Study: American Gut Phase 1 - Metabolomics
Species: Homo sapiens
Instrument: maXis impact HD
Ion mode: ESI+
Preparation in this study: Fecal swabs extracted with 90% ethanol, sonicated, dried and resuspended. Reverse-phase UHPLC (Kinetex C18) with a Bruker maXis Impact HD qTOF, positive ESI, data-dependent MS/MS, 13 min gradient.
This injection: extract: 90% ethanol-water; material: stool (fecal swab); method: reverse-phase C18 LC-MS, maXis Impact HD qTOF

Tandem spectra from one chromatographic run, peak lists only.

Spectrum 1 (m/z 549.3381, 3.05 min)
549.338; 65 / 547.332; 999 / 503.305; 64 / 459.278; 40 / 353.215; 61 / 309.189; 88 / 265.162; 127 / 221.136; 211 / 178.114; 54 / 177.110; 539 / 175.094; 51 / 134.088; 63 / 133.084; 870 / 131.068; 48 / 89.058; 654 / 87.042; 66

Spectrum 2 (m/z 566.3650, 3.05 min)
566.366; 56 / 564.359; 999 / 548.335; 168 / 547.332; 684 / 293.142; 87 / 221.136; 48 / 177.110; 161 / 133.084; 390 / 89.058; 356

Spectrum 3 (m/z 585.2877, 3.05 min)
585.288; 999 / 583.295; 38

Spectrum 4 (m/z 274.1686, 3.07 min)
221.131; 60 / 179.113; 46 / 177.109; 441 / 164.103; 82 / 155.094; 118 / 155.069; 54 / 146.095; 251 / 142.087; 58 / 134.089; 72 / 133.082; 999 / 124.079; 266 / 111.063; 44 / 102.064; 302 / 89.058; 836 / 87.046; 56 / 80.052; 291

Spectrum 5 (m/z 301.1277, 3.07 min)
301.127; 739 / 249.115; 199 / 249.041; 237 / 239.161; 207 / 235.090; 228 / 221.154; 934 / 205.014; 239 / 204.071; 576 / 203.141; 999 / 182.055; 153 / 181.062; 180 / 175.148; 159 / 168.053; 228 / 161.128; 170 / 160.043; 398 / 159.115; 597 / 159.046; 184 / 147.036; 643 / 138.031; 291 / 121.102; 147 / 119.084; 348 / 115.073; 546

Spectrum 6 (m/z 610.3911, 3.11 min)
610.390; 63 / 608.385; 999 / 592.361; 121 / 591.359; 446 / 177.110; 114 / 133.084; 255 / 89.058; 235

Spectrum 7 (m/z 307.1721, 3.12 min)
305.150; 70 / 265.160; 70 / 261.117; 68 / 232.127; 68 / 221.137; 214 / 217.091; 96 / 210.112; 122 / 203.136; 73 / 193.060; 65 / 191.080; 66 / 188.101; 316 / 178.112; 194 / 177.110; 784 / 173.062; 106 / 166.088; 785 / 164.068; 117 / 144.074; 756 / 135.096; 73 / 134.087; 74 / 133.084; 616 / 131.064; 111 / 89.058; 999

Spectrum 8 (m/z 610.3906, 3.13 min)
610.391; 71 / 608.385; 999 / 592.363; 137 / 591.359; 488 / 177.110; 120 / 133.084; 262 / 89.058; 225

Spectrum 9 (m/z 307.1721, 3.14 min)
305.161; 103 / 285.156; 173 / 265.168; 57 / 263.103; 107 / 232.129; 86 / 221.133; 55 / 219.079; 75 / 193.058; 55 / 188.103; 152 / 183.144; 65 / 178.114; 55 / 177.110; 471 / 166.089; 283 / 155.098; 71 / 144.075; 449 / 134.089; 93 / 133.084; 587 / 131.029; 54 / 121.063; 54 / 89.059; 999 / 87.042; 61 / 81.066; 61

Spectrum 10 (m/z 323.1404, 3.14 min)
323.141; 782 / 321.171; 213 / 307.182; 247 / 293.065; 434 / 279.075; 999 / 249.032; 276 / 226.085; 225 / 222.082; 208 / 205.057; 204 / 204.070; 655 / 182.061; 408 / 161.042; 264 / 160.077; 259 / 160.044; 489 / 159.048; 353 / 158.973; 213 / 147.037; 412 / 138.033; 374 / 133.081; 191 / 124.996; 230 / 91.053; 230 / 89.056; 289

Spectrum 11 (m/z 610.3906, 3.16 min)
610.392; 50 / 608.385; 999 / 592.362; 117 / 591.359; 455 / 177.110; 123 / 133.084; 255 / 89.058; 240

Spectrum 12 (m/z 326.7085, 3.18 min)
325.188; 70 / 318.199; 59 / 309.188; 46 / 265.161; 61 / 221.136; 102 / 199.125; 112 / 188.100; 100 / 182.079; 362 / 177.111; 431 / 166.089; 161 / 164.069; 334 / 155.097; 236 / 146.092; 94 / 144.075; 259 / 136.075; 105 / 134.087; 85 / 133.083; 762 / 124.078; 75 / 102.066; 73 / 90.062; 60 / 89.058; 999 / 80.053; 128

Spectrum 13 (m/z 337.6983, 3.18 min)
329.186; 248 / 321.120; 186 / 315.155; 793 / 293.140; 122 / 277.094; 405 / 251.080; 371 / 233.068; 435 / 232.127; 154 / 218.097; 161 / 210.115; 219 / 207.052; 449 / 196.082; 191 / 189.041; 429 / 188.102; 472 / 177.109; 232 / 174.070; 134 / 166.088; 688 / 163.025; 126 / 145.015; 306 / 144.076; 499 / 133.084; 525 / 89.058; 999

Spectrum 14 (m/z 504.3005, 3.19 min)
504.305; 999 / 501.230; 249 / 493.755; 163 / 493.251; 627 / 488.277; 152 / 487.276; 734 / 481.263; 161 / 411.146; 131 / 400.216; 136 / 325.101; 118 / 287.146; 111 / 283.175; 104 / 251.081; 106 / 221.134; 238 / 196.119; 116 / 177.109; 320 / 134.085; 138 / 133.084; 532 / 118.057; 136 / 117.052; 845 / 89.058; 673 / 87.042; 134

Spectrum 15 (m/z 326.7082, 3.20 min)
325.190; 65 / 318.198; 126 / 221.135; 217 / 210.114; 65 / 199.126; 85 / 188.100; 130 / 183.084; 71 / 182.078; 531 / 177.110; 465 / 166.087; 166 / 165.073; 80 / 164.068; 470 / 155.098; 229 / 144.077; 182 / 136.073; 195 / 134.086; 62 / 133.084; 723 / 124.080; 84 / 102.066; 141 / 89.058; 999 / 83.083; 57 / 80.053; 103

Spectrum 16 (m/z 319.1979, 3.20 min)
221.136; 76 / 199.123; 62 / 177.110; 380 / 155.098; 233 / 146.093; 104 / 134.087; 62 / 133.084; 858 / 124.079; 188 / 111.070; 60 / 102.066; 225 / 89.058; 999 / 87.043; 42 / 80.053; 152

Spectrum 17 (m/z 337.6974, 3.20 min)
329.186; 370 / 321.117; 135 / 315.155; 646 / 293.140; 146 / 277.093; 295 / 251.080; 223 / 240.108; 242 / 233.069; 331 / 232.127; 118 / 210.117; 227 / 207.053; 326 / 196.086; 167 / 189.043; 228 / 188.102; 381 / 177.110; 346 / 174.071; 98 / 166.088; 498 / 163.026; 127 / 145.016; 127 / 144.075; 461 / 133.083; 495 / 89.058; 999

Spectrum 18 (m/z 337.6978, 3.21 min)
329.687; 182 / 329.186; 306 / 321.118; 163 / 315.661; 256 / 315.156; 929 / 277.092; 405 / 251.079; 207 / 240.109; 151 / 233.067; 424 / 221.137; 150 / 218.094; 182 / 210.114; 271 / 207.050; 289 / 205.089; 331 / 196.083; 321 / 189.040; 281 / 188.101; 680 / 177.110; 339 / 166.088; 390 / 144.076; 316 / 133.084; 491 / 89.058; 999

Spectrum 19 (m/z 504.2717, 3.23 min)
504.272; 251 / 501.215; 120 / 497.731; 117 / 493.265; 223 / 487.281; 140 / 451.248; 131 / 437.228; 114 / 323.089; 126 / 277.153; 126 / 265.158; 140 / 233.077; 128 / 200.066; 114 / 187.080; 254 / 179.040; 126 / 177.109; 500 / 156.065; 126 / 152.055; 108 / 151.022; 137 / 135.019; 348 / 133.084; 742 / 109.002; 223 / 89.058; 999

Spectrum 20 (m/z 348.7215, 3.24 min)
347.167; 51 / 340.205; 97 / 265.164; 55 / 243.150; 72 / 221.136; 180 / 210.116; 41 / 199.122; 175 / 188.101; 97 / 177.111; 469 / 168.105; 48 / 166.089; 87 / 155.097; 264 / 146.092; 55 / 144.075; 154 / 134.086; 54 / 133.084; 752 / 124.079; 127 / 102.066; 90 / 89.058; 999 / 87.043; 49 / 80.054; 111

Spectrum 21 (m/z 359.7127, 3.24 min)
351.697; 76 / 351.199; 371 / 337.669; 94 / 337.168; 138 / 277.091; 105 / 254.138; 84 / 233.067; 115 / 232.127; 151 / 221.136; 96 / 218.098; 105 / 210.115; 276 / 207.053; 62 / 196.086; 105 / 189.043; 101 / 188.100; 414 / 177.109; 210 / 166.088; 529 / 144.075; 244 / 134.087; 63 / 133.084; 465 / 90.060; 71 / 89.058; 999

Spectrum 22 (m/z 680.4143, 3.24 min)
680.415; 541 / 635.388; 53 / 591.354; 42 / 485.298; 45 / 397.243; 65 / 353.215; 95 / 309.185; 98 / 265.162; 146 / 221.136; 183 / 178.113; 72 / 177.110; 525 / 175.094; 87 / 134.086; 65 / 133.084; 999 / 131.068; 99 / 89.058; 741 / 87.043; 161

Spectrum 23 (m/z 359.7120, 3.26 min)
351.701; 130 / 351.200; 408 / 340.711; 59 / 337.671; 69 / 337.168; 167 / 277.095; 97 / 254.140; 135 / 251.078; 86 / 240.110; 89 / 233.068; 94 / 232.127; 153 / 221.135; 62 / 210.115; 315 / 207.052; 99 / 189.042; 72 / 188.101; 603 / 177.110; 300 / 166.088; 557 / 145.015; 71 / 144.075; 434 / 133.084; 797 / 89.058; 999

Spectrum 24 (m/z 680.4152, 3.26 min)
680.414; 538 / 635.391; 67 / 591.358; 46 / 441.270; 42 / 397.238; 92 / 353.216; 86 / 309.188; 102 / 265.162; 135 / 221.136; 210 / 219.118; 50 / 178.113; 44 / 177.110; 657 / 175.094; 108 / 134.087; 72 / 133.084; 999 / 131.069; 108 / 117.089; 46 / 90.061; 51 / 89.058; 866 / 87.042; 123

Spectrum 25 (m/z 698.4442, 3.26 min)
698.443; 89 / 696.439; 999 / 680.416; 85 / 679.412; 265 / 177.110; 107 / 133.084; 277 / 89.058; 247

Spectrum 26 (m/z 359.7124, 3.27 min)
351.200; 384 / 340.708; 59 / 340.205; 61 / 337.169; 177 / 329.186; 70 / 315.154; 59 / 277.095; 75 / 276.155; 79 / 254.143; 110 / 251.080; 99 / 233.068; 120 / 232.127; 134 / 221.139; 128 / 210.114; 255 / 207.051; 60 / 189.039; 92 / 188.102; 551 / 177.110; 286 / 166.090; 639 / 144.075; 491 / 133.084; 680 / 89.058; 999

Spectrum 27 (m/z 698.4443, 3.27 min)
698.444; 92 / 696.439; 999 / 680.415; 96 / 679.411; 263 / 177.110; 100 / 133.084; 275 / 89.058; 260 / 87.042; 41

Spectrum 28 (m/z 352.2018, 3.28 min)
265.160; 53 / 232.125; 67 / 221.138; 139 / 210.113; 174 / 188.102; 367 / 178.110; 41 / 177.110; 252 / 175.092; 57 / 166.088; 651 / 144.075; 841 / 134.087; 69 / 133.084; 657 / 89.058; 999

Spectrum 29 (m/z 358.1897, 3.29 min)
351.199; 338 / 340.716; 78 / 340.209; 353 / 254.136; 82 / 251.081; 108 / 243.148; 135 / 240.117; 101 / 232.125; 111 / 221.133; 84 / 210.115; 280 / 188.102; 677 / 177.108; 493 / 173.076; 125 / 166.087; 330 / 155.098; 184 / 144.073; 446 / 134.091; 91 / 133.084; 899 / 131.069; 84 / 103.037; 265 / 102.067; 95 / 89.058; 999

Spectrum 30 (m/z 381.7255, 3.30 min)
373.713; 108 / 373.213; 569 / 362.721; 122 / 362.224; 113 / 351.203; 43 / 276.156; 50 / 265.164; 64 / 254.140; 101 / 243.148; 46 / 232.128; 261 / 221.138; 139 / 210.114; 305 / 199.122; 69 / 188.101; 434 / 177.110; 324 / 166.089; 528 / 155.097; 60 / 144.075; 311 / 134.086; 46 / 133.084; 717 / 90.062; 41 / 89.058; 999

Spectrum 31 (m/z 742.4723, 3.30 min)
742.472; 90 / 740.465; 999 / 724.439; 75 / 723.438; 190 / 177.109; 89 / 133.084; 222 / 89.058; 209

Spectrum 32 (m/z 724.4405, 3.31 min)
724.442; 476 / 679.417; 43 / 485.295; 47 / 459.280; 56 / 441.266; 56 / 397.245; 77 / 353.213; 80 / 309.188; 123 / 265.164; 111 / 221.137; 226 / 219.120; 46 / 177.110; 538 / 175.093; 103 / 134.089; 59 / 133.084; 999 / 131.068; 86 / 89.058; 832 / 87.043; 131

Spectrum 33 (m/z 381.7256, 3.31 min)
374.216; 59 / 373.716; 174 / 373.212; 499 / 362.724; 125 / 362.222; 175 / 359.181; 52 / 276.155; 81 / 265.161; 52 / 254.140; 139 / 233.069; 66 / 232.127; 221 / 221.136; 128 / 210.114; 416 / 188.101; 534 / 177.110; 405 / 166.089; 606 / 155.097; 90 / 144.075; 398 / 133.084; 811 / 102.066; 55 / 89.058; 999 / 80.053; 61

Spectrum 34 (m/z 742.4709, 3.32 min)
742.469; 95 / 740.465; 999 / 724.442; 68 / 723.438; 205 / 177.110; 100 / 133.084; 241 / 89.058; 202

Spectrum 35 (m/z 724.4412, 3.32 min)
724.443; 607 / 679.413; 57 / 573.353; 61 / 485.291; 65 / 441.269; 107 / 397.242; 113 / 371.227; 69 / 353.214; 117 / 309.188; 123 / 265.163; 153 / 263.146; 77 / 221.137; 242 / 219.122; 59 / 178.114; 57 / 177.110; 613 / 175.094; 94 / 134.087; 93 / 133.084; 930 / 131.069; 106 / 90.062; 52 / 89.058; 999 / 87.042; 220

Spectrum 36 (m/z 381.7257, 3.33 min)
374.220; 60 / 373.715; 158 / 373.212; 617 / 362.723; 152 / 362.222; 159 / 254.142; 154 / 233.069; 46 / 232.128; 198 / 221.138; 153 / 210.114; 359 / 199.123; 111 / 188.102; 593 / 177.110; 445 / 175.093; 46 / 166.088; 721 / 155.100; 91 / 144.075; 525 / 134.086; 66 / 133.084; 882 / 124.079; 58 / 89.058; 999 / 87.041; 49

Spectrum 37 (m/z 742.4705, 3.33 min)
742.468; 92 / 740.466; 999 / 724.437; 64 / 723.440; 221 / 177.111; 95 / 133.084; 271 / 89.058; 235 / 87.042; 42

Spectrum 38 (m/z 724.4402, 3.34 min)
724.439; 518 / 679.400; 72 / 635.385; 46 / 573.363; 51 / 529.327; 85 / 485.290; 87 / 441.258; 56 / 354.220; 51 / 353.221; 80 / 309.188; 130 / 265.158; 124 / 221.137; 290 / 219.119; 103 / 177.111; 417 / 175.094; 198 / 134.091; 87 / 133.084; 852 / 131.068; 108 / 117.090; 51 / 90.060; 128 / 89.057; 999 / 87.042; 145

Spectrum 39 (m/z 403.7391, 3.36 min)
395.729; 192 / 395.226; 565 / 392.748; 50 / 384.736; 151 / 384.235; 196 / 276.155; 63 / 265.165; 71 / 254.140; 160 / 243.150; 59 / 232.128; 216 / 221.138; 188 / 210.115; 334 / 199.124; 81 / 188.101; 494 / 177.110; 409 / 166.088; 454 / 155.098; 90 / 144.075; 377 / 133.083; 861 / 102.065; 73 / 89.058; 999 / 87.042; 67

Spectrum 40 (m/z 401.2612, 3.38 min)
399.213; 78 / 395.226; 293 / 392.752; 101 / 384.737; 120 / 384.236; 505 / 381.197; 95 / 251.079; 71 / 243.151; 121 / 232.126; 190 / 221.135; 253 / 210.114; 120 / 199.123; 184 / 188.100; 225 / 177.110; 600 / 166.089; 292 / 155.097; 78 / 144.075; 161 / 134.088; 61 / 133.084; 901 / 124.079; 90 / 89.058; 999 / 80.053; 63

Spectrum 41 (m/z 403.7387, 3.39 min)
395.726; 165 / 395.225; 543 / 393.249; 71 / 384.736; 139 / 384.236; 189 / 298.166; 66 / 276.156; 67 / 254.141; 152 / 232.126; 324 / 221.136; 221 / 210.112; 170 / 199.123; 83 / 188.101; 506 / 177.109; 420 / 166.089; 511 / 155.096; 99 / 144.076; 299 / 133.084; 803 / 124.079; 73 / 90.061; 67 / 89.058; 999 / 87.042; 65

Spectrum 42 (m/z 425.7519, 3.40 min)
417.742; 251 / 417.239; 508 / 415.261; 108 / 407.258; 65 / 406.744; 114 / 406.249; 213 / 276.157; 99 / 254.139; 140 / 243.150; 62 / 232.126; 200 / 221.136; 117 / 210.114; 301 / 199.123; 122 / 188.102; 475 / 177.110; 483 / 166.089; 232 / 155.097; 88 / 144.075; 265 / 133.084; 999 / 131.069; 89 / 89.058; 796 / 87.043; 66

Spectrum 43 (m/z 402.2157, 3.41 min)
395.229; 272 / 393.251; 146 / 392.748; 127 / 384.740; 194 / 373.216; 160 / 243.153; 154 / 232.126; 146 / 221.132; 179 / 210.116; 395 / 193.045; 118 / 188.107; 188 / 177.109; 268 / 166.088; 395 / 155.096; 127 / 147.061; 139 / 144.079; 196 / 133.083; 805 / 131.068; 135 / 124.078; 184 / 103.037; 254 / 89.058; 999 / 87.042; 122

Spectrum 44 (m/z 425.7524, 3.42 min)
418.243; 103 / 417.742; 311 / 417.240; 772 / 415.262; 84 / 414.758; 114 / 406.748; 104 / 406.249; 257 / 276.155; 84 / 265.163; 83 / 254.141; 223 / 243.150; 91 / 232.129; 433 / 221.137; 241 / 210.114; 414 / 199.125; 99 / 188.102; 497 / 177.110; 447 / 166.089; 531 / 144.075; 394 / 134.088; 76 / 133.084; 914 / 89.058; 999

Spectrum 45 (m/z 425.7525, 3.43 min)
418.242; 101 / 417.741; 231 / 417.241; 824 / 414.762; 116 / 406.749; 94 / 406.249; 219 / 276.154; 130 / 265.162; 130 / 254.140; 289 / 232.127; 326 / 221.136; 149 / 210.114; 320 / 199.123; 76 / 188.101; 467 / 177.110; 567 / 166.088; 505 / 155.096; 112 / 144.076; 471 / 134.085; 84 / 133.083; 956 / 124.078; 67 / 89.058; 999

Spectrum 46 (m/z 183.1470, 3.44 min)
183.146; 479 / 159.968; 132 / 157.137; 134 / 156.137; 999 / 127.014; 52 / 85.062; 60

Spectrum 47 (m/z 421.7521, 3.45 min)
420.190; 134 / 415.241; 149 / 406.247; 277 / 403.215; 114 / 384.233; 114 / 353.220; 118 / 251.251; 122 / 243.148; 208 / 221.138; 192 / 210.117; 140 / 199.128; 161 / 196.085; 114 / 195.089; 134 / 188.106; 151 / 177.110; 458 / 155.099; 281 / 133.084; 999 / 131.069; 116 / 103.036; 501 / 102.065; 130 / 89.058; 791 / 87.043; 433

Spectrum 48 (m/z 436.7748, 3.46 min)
435.219; 111 / 428.765; 57 / 428.260; 156 / 265.165; 86 / 243.150; 122 / 232.126; 59 / 221.136; 316 / 210.115; 111 / 199.124; 215 / 188.102; 125 / 177.110; 693 / 166.087; 212 / 155.096; 228 / 146.091; 43 / 144.075; 180 / 134.088; 56 / 133.084; 970 / 131.068; 46 / 124.079; 117 / 102.066; 68 / 89.058; 999 / 87.042; 63

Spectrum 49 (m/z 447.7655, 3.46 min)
439.756; 336 / 439.252; 642 / 436.772; 95 / 428.764; 95 / 428.259; 205 / 298.166; 65 / 276.153; 151 / 265.166; 65 / 254.142; 180 / 243.149; 88 / 232.128; 231 / 221.138; 145 / 210.114; 268 / 188.102; 413 / 177.111; 372 / 175.097; 65 / 166.089; 478 / 144.075; 190 / 134.088; 76 / 133.083; 940 / 89.058; 999 / 87.043; 76

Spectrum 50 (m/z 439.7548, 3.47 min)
437.236; 81 / 428.762; 74 / 254.142; 63 / 232.127; 108 / 222.139; 50 / 221.137; 135 / 210.115; 186 / 199.122; 96 / 188.102; 327 / 178.113; 89 / 177.111; 515 / 175.093; 73 / 166.089; 428 / 155.097; 101 / 144.075; 417 / 134.088; 94 / 133.084; 897 / 131.068; 51 / 90.061; 106 / 89.058; 999 / 87.042; 163 / 80.054; 54

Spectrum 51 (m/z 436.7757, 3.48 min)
435.220; 131 / 428.763; 47 / 428.263; 190 / 265.159; 72 / 243.150; 118 / 232.129; 49 / 221.136; 366 / 210.112; 83 / 199.124; 245 / 188.102; 194 / 177.110; 689 / 166.089; 170 / 155.098; 261 / 146.091; 53 / 144.077; 121 / 134.086; 56 / 133.084; 999 / 124.078; 58 / 102.065; 69 / 89.058; 980 / 87.041; 76 / 80.054; 60

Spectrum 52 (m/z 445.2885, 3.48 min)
443.735; 152 / 443.237; 363 / 439.753; 123 / 439.250; 692 / 437.275; 113 / 436.782; 96 / 428.761; 116 / 428.260; 476 / 265.166; 98 / 254.143; 127 / 243.152; 136 / 232.128; 111 / 221.137; 223 / 210.115; 201 / 199.121; 263 / 188.102; 212 / 177.109; 532 / 166.088; 266 / 155.096; 150 / 134.088; 108 / 133.084; 723 / 89.058; 999

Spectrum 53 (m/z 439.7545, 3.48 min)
438.240; 59 / 437.239; 102 / 283.172; 60 / 254.137; 66 / 232.128; 87 / 221.140; 100 / 210.116; 184 / 199.126; 66 / 188.100; 202 / 178.114; 50 / 177.110; 450 / 175.097; 72 / 166.088; 387 / 155.096; 47 / 144.075; 229 / 133.084; 999 / 131.068; 77 / 102.065; 63 / 90.062; 65 / 89.058; 965 / 87.043; 102 / 80.054; 66

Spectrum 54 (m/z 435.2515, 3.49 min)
428.768; 72 / 428.260; 132 / 371.229; 42 / 265.162; 82 / 243.149; 121 / 221.136; 529 / 199.124; 332 / 178.113; 41 / 177.110; 838 / 175.095; 87 / 155.099; 307 / 146.091; 193 / 134.091; 58 / 133.084; 999 / 124.079; 152 / 103.072; 83 / 103.037; 276 / 102.066; 55 / 90.060; 55 / 89.058; 924 / 87.042; 165 / 80.054; 121

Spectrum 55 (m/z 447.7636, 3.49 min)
440.260; 62 / 439.256; 145 / 428.258; 148 / 265.163; 79 / 243.148; 56 / 232.127; 92 / 221.137; 243 / 210.115; 65 / 199.123; 111 / 188.102; 81 / 178.112; 73 / 177.112; 351 / 166.086; 125 / 155.096; 121 / 146.092; 68 / 144.077; 88 / 133.084; 652 / 124.079; 60 / 103.036; 65 / 89.058; 999 / 87.042; 66 / 80.053; 71

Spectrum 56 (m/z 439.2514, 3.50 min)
437.229; 240 / 437.182; 71 / 428.764; 80 / 309.189; 77 / 265.164; 68 / 243.147; 117 / 221.137; 221 / 210.117; 95 / 199.123; 192 / 188.102; 316 / 178.112; 75 / 177.111; 373 / 175.096; 86 / 166.089; 303 / 155.097; 158 / 144.074; 215 / 133.084; 999 / 124.078; 161 / 102.068; 80 / 89.058; 916 / 87.043; 96 / 80.051; 89

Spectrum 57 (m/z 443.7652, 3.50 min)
442.212; 182 / 436.772; 275 / 428.263; 316 / 338.193; 148 / 305.162; 171 / 299.131; 142 / 265.163; 287 / 254.139; 240 / 221.137; 611 / 210.115; 165 / 199.120; 226 / 195.095; 159 / 191.095; 151 / 177.110; 599 / 166.092; 266 / 163.095; 162 / 155.098; 168 / 133.084; 739 / 103.038; 281 / 102.067; 182 / 89.057; 999 / 80.054; 321

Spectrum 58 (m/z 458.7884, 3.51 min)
457.233; 144 / 450.775; 71 / 450.273; 136 / 309.190; 65 / 265.160; 111 / 243.151; 138 / 232.126; 91 / 221.136; 336 / 210.113; 125 / 199.124; 155 / 188.100; 152 / 177.110; 653 / 175.095; 63 / 166.088; 198 / 155.097; 145 / 144.076; 146 / 134.088; 68 / 133.084; 860 / 124.079; 85 / 102.066; 90 / 89.058; 999 / 87.043; 105

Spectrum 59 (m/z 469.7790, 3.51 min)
462.265; 78 / 461.770; 330 / 461.266; 516 / 458.787; 232 / 450.779; 99 / 450.278; 148 / 298.167; 99 / 276.152; 93 / 265.163; 81 / 254.144; 161 / 243.148; 99 / 232.127; 254 / 221.137; 317 / 210.115; 176 / 199.125; 93 / 188.101; 320 / 177.110; 433 / 166.088; 336 / 155.098; 92 / 144.075; 196 / 133.084; 779 / 89.058; 999

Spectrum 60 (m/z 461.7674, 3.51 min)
276.153; 56 / 254.143; 62 / 243.148; 61 / 232.128; 228 / 221.139; 121 / 210.112; 160 / 199.123; 152 / 188.103; 297 / 178.113; 68 / 177.110; 507 / 175.093; 92 / 166.088; 402 / 155.097; 127 / 144.075; 222 / 134.089; 48 / 133.084; 881 / 131.068; 65 / 124.078; 128 / 102.065; 74 / 90.062; 63 / 89.058; 999 / 87.042; 58

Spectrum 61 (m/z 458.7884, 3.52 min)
457.238; 120 / 450.275; 134 / 309.190; 65 / 265.163; 174 / 254.139; 56 / 243.151; 223 / 221.135; 407 / 210.116; 145 / 199.124; 296 / 188.101; 149 / 177.110; 682 / 166.089; 308 / 155.097; 182 / 146.091; 62 / 144.075; 147 / 134.088; 91 / 133.084; 929 / 131.068; 88 / 124.079; 64 / 102.066; 110 / 90.060; 52 / 89.058; 999

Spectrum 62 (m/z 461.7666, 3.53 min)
459.277; 62 / 450.776; 60 / 265.164; 52 / 254.147; 75 / 232.129; 175 / 221.137; 280 / 210.117; 258 / 199.123; 72 / 188.102; 267 / 178.113; 125 / 177.111; 373 / 175.095; 65 / 166.089; 255 / 155.096; 116 / 146.091; 88 / 144.077; 312 / 134.086; 70 / 133.083; 999 / 90.062; 90 / 89.058; 759 / 87.043; 120 / 80.056; 82

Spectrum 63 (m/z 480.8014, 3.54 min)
479.246; 679 / 397.236; 76 / 265.163; 87 / 243.150; 77 / 232.129; 199 / 221.137; 265 / 210.113; 90 / 208.133; 60 / 199.122; 159 / 188.102; 138 / 178.115; 80 / 177.110; 666 / 175.098; 64 / 166.089; 157 / 155.098; 145 / 144.074; 172 / 133.084; 999 / 117.092; 78 / 102.066; 67 / 89.058; 694 / 87.042; 75 / 80.052; 79
